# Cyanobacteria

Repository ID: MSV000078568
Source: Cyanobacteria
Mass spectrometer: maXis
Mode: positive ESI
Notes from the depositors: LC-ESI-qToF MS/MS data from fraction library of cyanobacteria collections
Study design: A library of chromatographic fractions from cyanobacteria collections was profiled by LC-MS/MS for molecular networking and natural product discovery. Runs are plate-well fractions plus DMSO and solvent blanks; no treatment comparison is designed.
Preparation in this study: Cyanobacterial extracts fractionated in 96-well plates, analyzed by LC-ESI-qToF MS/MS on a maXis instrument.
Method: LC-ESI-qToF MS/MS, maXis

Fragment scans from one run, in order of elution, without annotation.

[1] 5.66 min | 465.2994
mz,intensity
359.166,100
463.275,72
447.251,61
448.252,49
363.197,35
409.274,35
346.150,33
446.244,32
425.268,29
233.153,29
421.242,29
462.230,29
407.300,27
430.197,27
386.235,26
462.278,25
449.265,25
385.231,23

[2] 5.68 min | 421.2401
mz,intensity
151.076,100
217.122,85
321.144,83
199.078,71
149.131,69
305.153,59
407.297,56
191.105,46
288.918,44
269.179,43
159.124,42
268.846,42
153.099,41
322.081,41
223.169,40
271.178,40
216.111,39
243.136,38

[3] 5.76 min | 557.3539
mz,intensity
557.346,100
511.304,14
555.329,8
467.312,6
235.057,4
512.304,4
174.090,3
270.978,2
468.317,2
344.157,2
172.931,2
524.116,2
173.077,2
496.292,2
539.778,2
537.339,2
118.087,2
330.157,2

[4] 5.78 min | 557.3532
mz,intensity
557.346,100
511.304,12
467.315,6
555.331,5
468.314,3
554.347,3
513.333,2
490.276,2
512.307,2
411.224,2
555.397,2
460.925,2
288.929,2
445.995,2
496.811,2
353.101,2
370.047,2
166.093,2

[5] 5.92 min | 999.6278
mz,intensity
511.303,100
512.307,34
509.288,11
513.311,9
465.295,5
541.333,4

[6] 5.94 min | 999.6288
mz,intensity
511.303,100
512.309,34
509.288,12
510.292,10
465.296,7
513.316,7

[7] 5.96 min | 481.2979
mz,intensity
481.292,100
465.306,21
449.268,17
464.287,16
479.270,15
439.279,15
381.236,15
463.281,15
247.166,14
440.289,14
329.206,12
467.270,12
438.264,12
394.253,11
259.164,11
203.069,10
339.230,10
204.934,10

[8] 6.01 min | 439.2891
mz,intensity
151.075,100
163.074,72
191.104,50
189.168,36
253.188,34
201.057,34
151.122,30
165.093,28
205.120,28
163.128,27
183.143,27
267.222,27
331.224,27
437.234,27
119.083,27
156.108,27
205.156,26
408.167,26

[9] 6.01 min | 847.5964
mz,intensity
435.288,100
436.291,34
453.294,17
434.276,12
439.276,10
440.284,8
638.940,8
437.297,7
135.117,7
452.244,6
647.430,5
399.285,5
289.147,5
642.910,5
844.564,5
235.134,5
217.118,4
432.918,4

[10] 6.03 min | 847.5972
mz,intensity
435.288,100
436.290,30
439.281,19
453.297,13
434.277,6
454.300,6
440.285,4

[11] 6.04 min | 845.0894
mz,intensity
435.287,100
436.289,25
453.295,17
434.275,10
454.300,10
437.293,8
432.289,5
509.321,5

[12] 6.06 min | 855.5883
mz,intensity
439.282,100
440.286,51
441.287,12

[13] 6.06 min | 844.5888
mz,intensity
435.286,100
436.289,26
453.295,15
844.583,6
434.277,5
476.304,5
437.293,4
432.277,4

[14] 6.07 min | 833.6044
mz,intensity
417.299,100
399.290,58
418.304,36
381.283,20
400.291,17
259.240,16
203.177,14
363.269,12
142.056,12
231.214,11
421.230,8
480.139,7
218.128,7
251.190,7
321.160,7
382.282,7
133.061,7
401.293,7

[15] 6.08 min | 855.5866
mz,intensity
439.283,100
440.286,34
855.578,20
441.293,9

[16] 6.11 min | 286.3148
mz,intensity
286.311,100
226.130,39
217.124,19
235.136,16
107.048,12
164.101,10
219.121,9
284.296,8
228.128,7
259.240,6
135.121,5
220.026,4
205.111,4
145.040,4
177.080,4
166.098,4
267.134,4
218.132,4

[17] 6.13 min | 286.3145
mz,intensity
286.310,100
226.130,36
235.136,22
217.123,18
284.292,8
191.176,6
148.992,6
268.306,5
176.987,4
247.150,4
107.049,4
184.103,4
195.005,4
258.123,4
160.099,4
193.062,4
173.110,4
213.986,4

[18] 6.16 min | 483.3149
mz,intensity
481.291,100
379.223,83
378.217,42
365.211,28
465.298,25
396.223,18
380.228,18
463.284,15
297.146,14
364.193,12
366.213,11
466.303,10
464.281,9
397.228,9
295.165,8
449.259,7
327.228,6
247.168,6

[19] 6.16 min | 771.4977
mz,intensity
498.900,100
226.953,79
677.333,79
309.169,54
317.043,54
209.982,51
371.169,49
175.091,43
452.837,43
154.887,41
434.269,41
262.920,40
524.781,39
423.258,38
558.996,38
569.287,37
751.490,37
769.506,37

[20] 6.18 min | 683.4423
mz,intensity
639.913,100
236.823,94
453.308,77
647.938,75
226.952,72
662.462,72
390.266,71
663.948,71
252.751,70
472.906,70
653.487,70
443.262,68
579.250,68
632.408,68
648.946,68
396.297,67
272.116,65
411.019,65

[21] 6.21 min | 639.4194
mz,intensity
435.286,100
199.093,61
413.309,59
543.298,46
436.292,46
567.793,43
179.963,41
543.024,41
348.936,39
453.308,39
450.266,38
637.443,38
173.132,36
432.902,36
503.147,36
477.257,35
228.096,34
289.120,34

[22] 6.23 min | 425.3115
mz,intensity
151.075,100
407.298,40
191.105,33
175.075,28
423.247,25
177.090,24
205.123,23
423.287,22
147.117,19
285.186,18
203.104,18
273.221,18
408.301,17
152.080,16
258.235,16
257.226,15
243.138,15
189.093,14

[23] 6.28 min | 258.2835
mz,intensity
258.280,100
256.269,5
240.272,4
144.015,3
187.170,3
93.885,3
249.132,3
159.209,2
248.137,2
213.128,2
250.144,2
239.116,2
241.127,2
161.136,2
121.106,2
171.129,2
229.120,2
111.081,2

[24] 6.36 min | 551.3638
mz,intensity
509.291,100
510.285,92
485.281,90
271.152,89
215.081,84
303.154,79
199.088,78
302.676,75
162.146,74
287.157,73
258.280,71
128.060,70
188.059,70
219.144,70
467.291,66
487.309,66
511.290,64
207.787,63

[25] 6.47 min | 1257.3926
mz,intensity
638.928,100
647.931,96
647.430,80
638.427,76
845.077,76
648.432,55
844.573,53
435.285,50
395.291,47
1051.233,45
396.294,33
639.430,32
845.581,29
1050.716,28
1051.724,26
648.932,21
439.290,20
658.947,18

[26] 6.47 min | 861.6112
mz,intensity
449.303,100
450.306,36
435.286,23
859.530,12
419.179,8
453.295,7
451.311,7
434.277,7
436.291,7
647.431,6
845.069,6
433.270,5
467.310,5
452.314,5
845.116,5
638.417,5
465.298,4
451.277,4

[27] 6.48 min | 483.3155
mz,intensity
379.227,100
380.229,28
378.218,25
365.208,22
481.288,21
396.226,19
465.297,16
464.289,12
366.214,11
301.225,11
245.151,8
446.276,8
463.285,7
313.182,7
364.206,6
397.230,6
466.318,6
480.285,6

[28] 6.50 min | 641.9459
mz,intensity
435.286,100
639.403,31
436.290,22
453.297,22
640.416,21
437.301,10
413.302,10
137.056,9
454.306,8
279.163,7
257.226,7
161.136,6
429.773,6
215.102,5
435.735,5
329.084,5
276.003,5
439.282,5

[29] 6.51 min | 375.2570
mz,intensity
155.105,100
191.103,91
257.220,88
151.077,86
283.205,65
373.273,60
161.063,59
273.217,57
373.174,56
161.139,53
215.188,53
275.234,53
177.093,52
209.123,52
273.194,51
286.099,51
135.112,50
277.905,49

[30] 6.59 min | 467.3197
mz,intensity
467.316,100
465.297,52
175.076,17
203.109,16
465.250,15
303.134,13
434.270,12
203.080,11
448.256,11
110.993,11
448.769,11
464.294,11
165.967,10
281.132,10
216.108,10
197.065,10
203.171,10
400.245,10

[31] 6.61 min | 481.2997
mz,intensity
463.283,100
365.210,60
438.263,50
382.205,49
464.281,41
479.278,40
177.056,38
327.228,36
364.196,36
366.209,31
379.215,30
465.289,29
435.260,28
313.214,27
352.196,26
166.096,25
314.218,25
477.274,25

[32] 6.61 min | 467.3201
mz,intensity
467.316,100
465.295,73
464.300,17
465.357,11
464.795,10
176.048,10
195.127,9
316.168,9
448.287,8
464.263,8
163.141,8
161.060,8
207.830,8
197.142,8
233.006,8
232.072,8
425.308,8
121.099,7

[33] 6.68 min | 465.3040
mz,intensity
465.299,100
463.281,46
447.248,8
192.064,6
365.169,5
463.180,5
313.221,4
370.456,4
422.717,4
385.202,4
173.055,4
406.837,4
229.080,4
249.109,4
400.204,4
449.219,4
329.134,4
424.233,4

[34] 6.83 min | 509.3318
mz,intensity
507.321,100
465.293,38
507.804,35
361.181,34
466.295,34
491.277,32
447.287,26
429.293,23
151.077,22
325.130,22
448.288,22
449.305,21
258.152,20
166.090,20
492.292,20
467.309,20
305.108,17
445.278,17

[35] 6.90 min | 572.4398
mz,intensity
572.432,100
554.420,28
528.442,27
529.442,24
224.165,18
485.225,9
531.303,9
569.307,9
123.044,8
137.058,7
570.301,7
555.436,7
286.224,6
381.266,6
556.426,6
546.242,5
130.155,5
252.196,5

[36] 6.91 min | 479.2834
mz,intensity
344.928,100
477.329,90
133.100,77
463.280,70
313.220,68
325.164,68
344.145,68
367.135,68
162.113,65
397.165,65
476.288,65
326.209,64
332.232,64
175.036,62
363.172,62
366.022,62
445.271,62
433.329,61

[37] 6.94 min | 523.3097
mz,intensity
483.310,100
484.311,18
445.120,13
521.249,12
404.109,11
405.871,11
435.295,10
385.093,10
175.133,10
216.073,10
127.033,10
226.119,10
290.228,10
142.928,9
320.116,9
515.946,9
520.276,9
321.178,9

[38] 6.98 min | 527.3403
mz,intensity
483.307,100
484.314,77
481.291,21
525.286,14
392.897,11
177.112,10
327.936,10
107.088,10
441.177,10
414.270,10
173.051,10
302.088,10
524.215,10
483.367,9
512.367,9
525.240,9
163.059,9
323.930,9

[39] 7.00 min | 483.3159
mz,intensity
483.310,100
463.282,12
481.288,8
301.213,8
423.254,5
465.293,4
302.217,3
464.285,3
424.252,2
448.262,2
480.271,2
242.145,2
293.155,2
303.214,2
404.233,2
449.268,1
144.082,1
259.212,1

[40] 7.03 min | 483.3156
mz,intensity
481.285,100
463.277,52
166.093,45
208.994,42
448.287,39
269.120,37
149.143,36
315.154,36
334.988,34
395.204,34
149.094,32
191.092,32
211.073,31
446.263,30
442.324,29
243.208,29
365.151,28
421.193,28

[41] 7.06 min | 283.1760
mz,intensity
257.127,100
142.092,88
135.986,86
109.101,84
233.125,83
243.134,81
264.125,81
159.124,79
199.146,79
158.089,78
249.179,78
61.910,76
161.131,76
247.250,76
251.121,76
268.301,76
177.168,74
224.032,74

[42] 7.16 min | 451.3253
mz,intensity
449.303,100
201.164,13
199.109,9
151.075,9
242.138,9
359.249,9
370.180,9
241.134,9
217.115,8
329.246,8
408.867,8
161.121,8
179.144,8
360.215,7
349.255,7
262.726,7
428.251,7
448.297,7

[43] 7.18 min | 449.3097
mz,intensity
449.304,100
447.255,10
151.075,7
446.794,6
234.156,4
135.050,4
431.247,4
309.189,3
308.176,3
259.234,3
166.089,3
418.283,3
240.130,3
437.282,3
308.674,3
317.192,3
419.288,3
446.314,3

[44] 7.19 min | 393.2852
mz,intensity
393.281,100
149.136,20
177.091,17
337.213,16
137.061,16
175.076,15
201.171,14
159.120,13
324.202,12
201.090,12
203.106,12
269.152,12
257.226,11
241.121,11
177.163,11
161.134,11
163.075,11
246.159,10

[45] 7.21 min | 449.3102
mz,intensity
449.303,100
151.076,10
446.295,6
418.782,5
152.078,4
242.138,4
447.248,4
446.233,3
446.799,3
427.301,3
223.027,3
317.213,3
424.233,3
419.780,3
301.147,2
369.305,2
159.116,2
410.345,2

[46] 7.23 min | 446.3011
mz,intensity
151.076,100
427.321,45
153.092,42
415.224,41
257.226,41
308.674,36
152.081,35
443.335,32
410.312,31
409.309,29
418.279,29
411.286,26
271.253,25
419.277,23
444.337,23
348.175,21
297.143,21
273.179,21

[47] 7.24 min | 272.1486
mz,intensity
233.137,100
242.142,67
251.147,25
224.131,19
151.079,14
253.136,13
209.005,10
223.139,9
223.026,8
160.126,8
185.050,7
244.132,7
176.080,7
254.153,7
232.129,7
263.158,7
234.141,7
242.200,7

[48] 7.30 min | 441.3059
mz,intensity
423.289,100
255.135,61
151.075,60
405.276,57
287.164,54
269.155,46
149.133,43
243.135,37
203.104,34
424.290,33
439.289,28
165.091,25
425.298,24
245.118,23
261.143,23
125.096,21
191.103,20
163.151,20

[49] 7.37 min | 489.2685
mz,intensity
449.302,100
487.357,31
446.300,28
447.292,22
450.299,20
446.795,15
317.169,14
487.267,11
151.078,11
203.109,10
409.314,10
317.692,10
165.089,9
259.241,9
207.024,9
152.088,9
257.228,9
486.374,9

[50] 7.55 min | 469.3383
mz,intensity
467.314,100
466.533,47
469.332,37
151.074,35
467.541,31
409.311,12
466.298,11
217.132,10
163.149,9
177.089,8
410.318,8
431.271,8
467.259,8
205.128,7
203.174,7
165.091,7
216.126,7
287.203,7

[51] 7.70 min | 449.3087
mz,intensity
449.303,100
391.259,11
362.168,8
350.183,8
416.266,8
151.069,8
201.122,8
406.088,8
227.967,7
301.670,7
221.194,7
243.951,7
431.249,7
363.191,7
199.913,6
247.060,6
265.897,6
233.113,6

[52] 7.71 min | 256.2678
mz,intensity
256.266,100
214.922,9
220.106,9
107.018,7
135.117,7
209.011,7
144.140,7
163.151,7
223.104,6
159.069,6
233.142,6
226.111,6
201.165,6
204.999,6
242.148,6
125.134,6
130.121,5
177.075,5

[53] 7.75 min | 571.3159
mz,intensity
569.323,100
233.116,45
556.215,34
358.205,33
317.204,31
467.311,30
158.966,27
555.241,27
243.022,25
317.235,25
398.153,23
512.237,23
512.295,22
254.139,22
468.313,22
107.084,21
264.995,21
287.974,21

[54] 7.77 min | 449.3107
mz,intensity
449.304,100
308.174,2
308.677,1
151.075,1
447.256,1
447.286,1
203.111,1
152.076,1
191.102,1
241.124,1
309.199,1
123.120,1
446.296,1

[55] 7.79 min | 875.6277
mz,intensity
449.301,100
450.305,24
448.286,17
451.311,4

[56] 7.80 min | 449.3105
mz,intensity
449.304,100
233.136,2
447.261,1
308.171,1
151.076,1
224.135,1
308.670,1
317.180,1
447.175,1
137.060,1

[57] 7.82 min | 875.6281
mz,intensity
449.302,100
450.305,34
448.287,18
452.314,4
814.480,4
362.925,4

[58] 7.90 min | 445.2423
mz,intensity
345.145,100
413.208,94
427.225,74
346.144,64
428.226,43
319.126,26
344.144,26
387.188,22
276.115,22
191.102,21
443.340,20
347.148,19
414.207,18
205.128,18
387.056,17
220.138,16
121.104,15
387.211,15

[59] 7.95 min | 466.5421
mz,intensity
463.283,100
464.283,60
463.782,47
259.141,32
407.289,32
461.291,29
213.093,28
257.232,27
163.079,24
348.326,24
431.127,23
434.290,23
166.098,23
447.258,22
270.319,22
283.174,22
330.916,22
425.324,22

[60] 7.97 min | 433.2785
mz,intensity
431.249,100
226.954,48
198.063,40
430.288,34
149.022,31
362.928,30
206.129,28
389.194,27
133.084,26
405.252,26
245.189,25
227.104,24
297.226,24
226.122,24
384.858,24
265.034,23
364.197,23
390.320,23

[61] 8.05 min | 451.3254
mz,intensity
449.302,100
448.296,10

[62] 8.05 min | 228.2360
mz,intensity
228.232,100
145.926,12
143.962,10
193.075,8
132.831,8
183.118,7
225.216,7
155.107,7
184.898,7
198.107,7
203.136,6
184.952,6
211.249,6
163.945,5
147.954,5
210.244,5
162.935,5

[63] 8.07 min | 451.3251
mz,intensity
449.299,100
448.294,9
155.097,9
435.294,8
239.153,8
188.993,7
301.203,7
399.206,7
311.693,6
161.141,6
432.359,6
423.299,6
234.141,6
257.159,6
178.135,6
109.059,5
383.271,5
339.226,5

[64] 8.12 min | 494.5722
mz,intensity
494.569,100
288.922,15
433.269,9
492.310,9
491.299,7
261.074,7
325.203,7
466.225,6
135.135,6
339.168,6
191.111,6
462.254,5
183.035,5
202.998,5
321.181,5
231.954,5
277.211,5
289.933,5

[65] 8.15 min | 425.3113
mz,intensity
151.075,100
191.107,25
152.077,23
407.292,23
408.298,15
203.107,15
245.155,15
288.924,15
275.235,14
177.093,13
274.227,11
203.178,11
245.230,11
109.103,10
125.093,10
135.117,9
128.065,9
255.209,9

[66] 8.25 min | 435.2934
mz,intensity
433.273,100
391.738,34
374.278,32
183.116,29
380.196,28
325.261,28
130.960,26
373.073,26
238.873,24
298.959,24
325.210,24
421.267,24
433.126,24
222.979,23

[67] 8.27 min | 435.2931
mz,intensity
435.288,100
433.271,14
161.023,2
191.071,2
291.005,2
220.942,2
243.144,2
409.222,2
432.251,2
417.257,2
267.083,2
301.045,2
228.952,2
325.276,2
335.765,2
145.080,2
95.093,2
201.125,2

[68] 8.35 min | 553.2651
mz,intensity
551.356,100
301.212,59
419.185,42
158.960,32
279.013,29
273.858,28
356.839,28
249.270,27
525.405,27
288.919,27
366.791,27
262.997,26
128.956,25
286.160,25
125.098,25
490.283,25
150.109,24
486.274,24

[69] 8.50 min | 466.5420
mz,intensity
466.536,100
463.291,5
463.772,4
464.298,4
464.270,4
301.134,3
205.130,3
189.089,3
445.763,3
352.185,3
325.213,3
413.071,3
449.320,3
261.238,3
331.167,3
228.102,2
330.917,2
225.136,2

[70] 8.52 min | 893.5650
mz,intensity
226.950,100
891.538,80
889.521,68
890.524,64
467.553,56
441.308,52
805.571,51
889.699,48
639.357,46
233.240,37
421.269,37
746.494,36
869.232,36
243.065,35
466.550,35
758.872,35
175.152,35
268.131,34

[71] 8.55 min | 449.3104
mz,intensity
449.305,100
447.283,3
243.945,1
446.296,1
226.954,1
415.056,1
191.106,1
203.114,1

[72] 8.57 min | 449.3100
mz,intensity
449.305,100
447.282,1
151.069,1
176.121,1
244.179,1
446.282,1
447.199,1
298.212,1

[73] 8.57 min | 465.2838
mz,intensity
465.279,100
463.281,32
151.078,31
330.891,26
368.176,26
435.249,24
242.290,24
299.086,24
150.136,23
163.148,23
177.098,23
224.112,23
292.068,23
315.136,22
325.138,22
424.335,22
428.750,22
446.250,22

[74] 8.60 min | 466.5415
mz,intensity
466.536,100
464.273,5
463.296,3
463.766,2
177.167,2
337.718,2
447.243,2
189.163,2
382.703,2
386.324,2
450.266,2
417.163,2
359.223,2
293.096,2
327.911,2
190.224,2
226.951,2
323.221,2
